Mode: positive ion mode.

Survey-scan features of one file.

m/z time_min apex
130.011 12.24 1.2e1
415.200 12.25 3.8e1
433.213 12.26 3.4e1
113.015 12.26 1.9e1
141.967 12.27 3.8e1
113.020 12.27 2.3e1
112.525 12.30 1.8e1
115.971 12.32 2.5e1
128.957 12.33 1.9e1
140.999 12.36 2.2e1
433.210 12.36 2.1e1
158.000 12.36 1.9e1
243.882 12.36 1.2e1
186.959 12.37 2.1e1
184.983 12.38 4.4e1
115.967 12.38 2.2e1
321.186 12.38 1.4e1
112.519 12.39 1.5e1
143.963 12.41 3.8e1
335.245 12.43 3.8e1
158.007 12.46 1.5e1
101.077 12.46 1.3e1
355.270 12.46 1.9e1
140.998 12.49 2.6e1
313.899 12.49 1.2e1
524.330 12.50 5.6e1
184.986 12.50 3.5e1
289.618 12.52 1.6e1
433.208 12.53 2.1e1
158.005 12.54 2.2e1
101.513 12.56 1.1e1
279.159 12.57 1.4e1
128.953 12.57 1.4e1
184.989 12.58 3.5e1
141.961 12.58 3.2e1
186.984 12.59 2.4e1
243.882 12.59 1.7e1
337.255 12.59 1.4e1
149.027 12.60 4.1e1
101.076 12.60 1.8e1
154.992 12.60 1.5e1
115.970 12.61 3.0e1
165.984 12.61 1.4e1
182.971 12.62 2.6e1
223.981 12.63 1.4e1
145.958 12.65 1.5e1
154.973 12.65 1.3e1
113.017 12.66 2.1e1
139.989 12.68 5.5e1
340.342 12.68 2.2e1
143.963 12.69 4.3e1
113.021 12.69 2.6e1
241.884 12.70 1.6e1
142.992 12.70 1.6e1
141.000 12.71 3.3e1
115.968 12.71 2.6e1
100.017 12.72 1.6e1
139.992 12.74 5.4e1
158.004 12.74 2.6e1
115.971 12.75 2.4e1
186.972 12.77 2.9e1
142.988 12.77 1.3e1
101.512 12.77 1.1e1
182.968 12.78 3.4e1
529.217 12.79 1.4e1
139.989 12.80 6.5e1
184.984 12.80 4.3e1
184.988 12.84 4.6e1
112.520 12.84 2.3e1
144.981 12.84 1.5e1
117.965 12.84 1.6e1
471.225 12.85 3.7e1
529.228 12.85 2.0e1
182.965 12.86 2.9e1
338.265 12.87 5.8e1
489.237 12.87 4.9e1
115.968 12.87 3.2e1
284.906 12.87 1.2e1
313.894 12.87 1.2e1
143.961 12.88 3.6e1
113.966 12.88 2.1e1
492.244 12.88 1.4e1
565.173 12.89 2.8e1
241.878 12.89 1.6e1
491.247 12.90 3.8e1
128.952 12.90 1.2e1
531.240 12.90 6.1e1
565.165 12.91 2.8e1
145.955 12.91 1.7e1
509.257 12.92 6.5e1
339.278 12.92 1.1e1
137.968 12.93 1.9e1
110.021 12.94 2.5e1
101.073 12.95 1.8e1
141.961 12.95 2.8e1
112.524 12.97 2.8e1
158.965 12.97 2.8e1
340.351 13.00 1.8e1
140.999 13.01 3.1e1
622.342 13.01 1.4e1
545.339 13.01 1.4e1
245.878 13.01 1.1e1
895.434 13.01 3.1e1
588.326 13.01 2.2e1
158.000 13.01 1.4e1
143.965 13.02 4.2e1
113.020 13.02 2.9e1
549.381 13.03 2.7e1
100.017 13.04 1.8e1
335.246 13.04 1.3e1
113.018 13.06 1.7e1
184.984 13.06 5.3e1
182.967 13.06 3.2e1
142.995 13.08 1.3e1
158.965 13.09 3.3e1
890.467 13.09 1.5e1
113.972 13.11 2.3e1
241.880 13.11 2.1e1
113.022 13.11 2.0e1
156.984 13.11 1.1e1
895.416 13.12 2.9e1
143.961 13.12 3.9e1
531.376 13.12 3.7e1
245.876 13.12 1.2e1
182.969 13.13 2.8e1
142.992 13.13 1.2e1
279.191 13.15 1.6e1
184.982 13.16 5.6e1
117.965 13.16 1.8e1
243.877 13.17 2.4e1
145.958 13.17 2.3e1
353.257 13.17 2.3e1
158.004 13.20 1.5e1
142.990 13.21 1.4e1
112.521 13.22 3.1e1
241.875 13.22 1.5e1
154.970 13.22 1.4e1
165.986 13.22 1.2e1
417.221 13.23 5.2e1
182.966 13.23 3.4e1
100.015 13.24 1.3e1
165.990 13.25 1.8e1
435.229 13.27 3.5e1
241.880 13.27 1.9e1
545.349 13.27 1.3e1
243.878 13.28 2.9e1
115.969 13.28 2.8e1
101.078 13.28 1.5e1
101.515 13.28 1.2e1
141.004 13.29 3.0e1
101.013 13.31 1.2e1
143.963 13.32 5.7e1
145.955 13.32 1.7e1
100.016 13.34 1.7e1
417.215 13.37 3.0e1
354.254 13.37 1.9e1
545.348 13.37 1.7e1
154.970 13.37 1.6e1
145.958 13.39 2.3e1
142.994 13.39 1.5e1
115.968 13.41 2.7e1
541.144 13.41 1.2e1
186.979 13.42 3.0e1
140.999 13.43 3.6e1
110.023 13.43 2.5e1
112.518 13.45 2.3e1
524.326 13.45 1.4e1
141.984 13.46 3.6e1
113.016 13.46 2.4e1
223.982 13.46 1.9e1
448.221 13.48 3.0e1
117.967 13.48 1.5e1
115.971 13.49 2.7e1
639.093 13.49 1.7e1
101.076 13.50 2.0e1
531.232 13.50 4.3e1
449.241 13.50 1.2e1
991.469 13.51 2.4e1
100.017 13.51 1.4e1
538.149 13.51 1.3e1
536.148 13.52 2.2e1
113.969 13.52 2.1e1
117.962 13.52 1.5e1
101.011 13.52 1.2e1
302.965 13.53 6.4e1
270.087 13.53 5.5e1
987.433 13.53 2.3e1
338.256 13.54 2.1e1
101.079 13.55 1.8e1
641.074 13.55 1.3e1
992.448 13.55 1.2e1
466.237 13.56 5.7e1
579.150 13.56 1.2e1
466.244 13.56 7.2e1
965.457 13.56 5.9e1
290.599 13.56 5.1e1
141.988 13.56 2.7e1
271.084 13.56 2.6e1
115.968 13.56 2.5e1
543.166 13.56 1.4e1
